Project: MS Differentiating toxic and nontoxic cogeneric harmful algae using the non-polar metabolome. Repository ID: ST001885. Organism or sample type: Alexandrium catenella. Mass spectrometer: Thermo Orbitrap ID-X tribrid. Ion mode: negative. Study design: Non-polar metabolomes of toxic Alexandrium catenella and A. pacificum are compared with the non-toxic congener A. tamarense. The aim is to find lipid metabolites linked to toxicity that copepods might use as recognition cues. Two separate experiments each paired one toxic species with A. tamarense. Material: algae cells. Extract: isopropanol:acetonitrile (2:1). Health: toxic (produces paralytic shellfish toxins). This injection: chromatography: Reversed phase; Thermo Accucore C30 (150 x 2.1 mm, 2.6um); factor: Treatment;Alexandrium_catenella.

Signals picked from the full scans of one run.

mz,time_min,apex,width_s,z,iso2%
1047.751,6.74,1.6e5,2,1,-
1936.433,6.74,1.1e5,2,1,69
1092.695,6.74,8.6e4,4,1,-
1003.714,6.75,3.3e5,3,1,-
903.636,6.75,2.2e5,3,1,-
1029.537,6.75,2.1e5,4,1,35
997.736,6.75,1.8e5,9,1,-
1032.537,6.75,8.4e4,3,-,-
901.549,6.76,3.8e5,3,1,17
856.689,6.76,1.4e5,4,1,-
720.371,6.77,2.8e5,3,1,-
861.683,6.77,2.5e5,4,1,-
1143.734,6.77,1.2e5,3,1,-
1544.387,6.79,4.1e5,4,1,90
1543.387,6.79,2.7e5,3,-,-
1092.483,6.79,1.2e5,4,-,-
940.718,6.79,9.1e4,6,-,-
1001.710,6.80,1.9e5,9,1,-
959.641,6.80,1.7e5,2,1,-
1234.909,6.80,8.1e4,3,1,-
965.730,6.81,2.4e5,5,1,-
958.737,6.81,1.3e5,3,1,40
1045.804,6.81,1.2e5,3,1,-
975.715,6.82,1.2e5,4,1,-
1208.842,6.82,8.1e4,3,1,-
1409.894,6.82,7.7e4,3,-,-
231.932,6.84,2.5e5,6,-,-
1026.754,6.84,1.3e5,3,-,-
991.746,6.84,1.2e5,4,1,-
1219.765,6.84,1.1e5,3,1,-
481.463,6.84,9.8e4,19,-,-
1404.921,6.84,9.2e4,2,-,-
1053.618,6.84,8.1e4,3,-,-
1020.608,6.84,3.4e5,2,1,-
1013.731,6.84,2.2e5,4,1,-
947.720,6.84,1.8e5,4,1,-
1234.857,6.84,1.7e5,4,1,63
1372.910,6.84,1.6e5,4,1,-
1625.101,6.84,1.4e5,3,1,62
1093.718,6.84,1.2e5,3,1,-
921.704,6.84,1.2e5,3,1,-
495.479,6.84,1.1e5,13,-,-
815.575,6.84,1.1e5,2,-,-
509.495,6.84,9.6e4,5,-,-
1003.726,6.84,8.6e4,4,1,-
1071.820,6.84,8.4e4,3,1,-
521.138,6.84,8.3e4,7,-,-
1079.634,6.84,8.2e4,8,1,-
453.432,6.84,7.8e4,11,-,-
293.176,6.85,3.8e5,15,1,-
717.713,6.85,1.7e5,3,1,-
711.559,6.85,1.6e5,2,-,-
1235.850,6.85,1.4e5,4,1,-
173.435,6.85,1.2e5,5,-,-
977.709,6.85,1.1e5,6,1,-
513.020,6.85,8.3e4,8,-,-
1011.571,6.86,4.2e5,6,1,20
1617.405,6.86,2.9e5,3,1,-
607.578,6.86,2.4e5,4,1,-
1220.893,6.86,2.2e5,4,1,31
1119.734,6.86,2.0e5,3,1,-
805.657,6.86,1.4e5,3,-,-
882.704,6.86,1.2e5,4,1,-
399.009,6.86,8.1e4,9,-,-
917.652,6.87,1.9e5,4,1,-
1171.733,6.87,1.9e5,3,1,-
1191.783,6.87,9.7e4,6,1,-
1197.826,6.87,9.2e4,4,-,-
926.722,6.87,8.4e4,4,1,-
811.464,6.87,8.0e4,4,-,-
1079.768,6.87,7.9e4,4,1,-
1222.857,6.88,2.8e5,3,1,36
1129.760,6.88,2.4e5,4,1,48
367.003,6.88,7.7e4,6,-,-
1053.740,6.89,4.3e5,7,1,31
931.668,6.89,1.3e5,4,1,-
1416.999,6.89,8.3e4,4,-,-
1077.762,6.90,4.7e5,5,1,18
1003.713,6.90,3.2e5,4,1,23
1089.482,6.90,1.9e5,4,1,77
1006.757,6.90,1.7e5,4,1,-
1106.789,6.90,1.1e5,4,1,36
1103.778,6.91,1.0e5,3,1,-
754.657,6.91,8.9e4,4,-,-
1415.025,6.91,7.9e4,4,1,-
1278.845,6.92,1.2e5,3,1,-
728.641,6.93,2.5e5,4,1,-
853.693,6.93,1.3e5,5,1,-
1691.424,6.94,1.7e5,3,1,-
1435.853,6.94,1.4e5,3,1,41
1031.745,6.94,1.2e5,2,1,-
1563.991,6.94,1.1e5,4,1,-
159.975,6.94,1.0e5,3,-,-
869.559,6.94,9.9e4,3,1,-
593.082,6.94,9.5e4,9,-,-
1120.668,6.94,8.6e4,2,-,-
1051.804,6.94,7.8e4,7,1,-
236.106,6.94,7.7e4,16,-,-
1304.860,6.95,2.2e5,3,1,40
797.383,6.95,1.0e5,2,-,-
